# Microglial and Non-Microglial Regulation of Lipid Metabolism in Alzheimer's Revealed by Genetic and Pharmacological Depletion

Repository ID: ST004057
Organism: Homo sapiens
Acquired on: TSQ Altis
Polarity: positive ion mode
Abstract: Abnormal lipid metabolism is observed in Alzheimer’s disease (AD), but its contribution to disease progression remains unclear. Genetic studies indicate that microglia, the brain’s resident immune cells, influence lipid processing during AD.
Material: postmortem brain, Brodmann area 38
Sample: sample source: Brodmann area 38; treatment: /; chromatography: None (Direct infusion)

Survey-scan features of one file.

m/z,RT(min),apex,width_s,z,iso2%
379.3,0.51,1.1e6,3,1,-
460.3,0.51,8.3e5,3,1,20
419.2,0.51,7.1e5,3,-,-
293.1,0.51,6.7e5,3,-,-
323.1,0.51,5.6e5,3,-,-
409.2,0.51,5.5e5,3,-,-
359.2,0.51,5.4e5,3,-,-
580.7,0.51,4.2e5,5,-,-
360.2,0.51,4.2e5,3,-,-
228.1,0.51,4.0e5,3,-,-
516.4,0.51,3.7e5,3,-,-
570.3,0.51,3.6e5,5,-,-
212.1,0.51,3.6e5,4,-,-
501.3,0.52,1.6e6,4,-,-
341.2,0.52,1.5e6,3,1,-
559.4,0.52,1.3e6,3,-,-
455.4,0.52,1.3e6,3,-,-
227.1,0.52,9.5e5,3,-,-
225.0,0.52,8.5e5,3,-,-
224.0,0.52,7.0e5,3,-,-
558.4,0.52,6.5e5,5,-,-
587.5,0.52,5.8e5,4,-,-
485.2,0.52,5.4e5,3,-,-
437.1,0.52,4.7e5,3,-,-
381.2,0.52,4.3e5,4,-,-
513.3,0.52,3.8e5,3,1,-
521.3,0.52,3.6e5,3,-,-
382.2,0.52,3.5e5,4,-,-
285.1,0.53,2.5e6,3,-,-
286.1,0.53,1.1e6,3,1,-
220.1,0.53,8.3e5,3,-,-
221.0,0.53,6.7e5,3,-,-
489.2,0.53,5.2e5,4,-,-
544.2,0.53,5.2e5,3,-,-
216.0,0.53,4.8e5,4,-,-
553.3,0.53,4.6e5,3,1,-
524.4,0.53,3.9e5,3,-,-
391.2,0.53,3.4e5,2,1,-
307.1,0.55,1.8e6,3,1,-
439.3,0.55,1.4e6,2,-,-
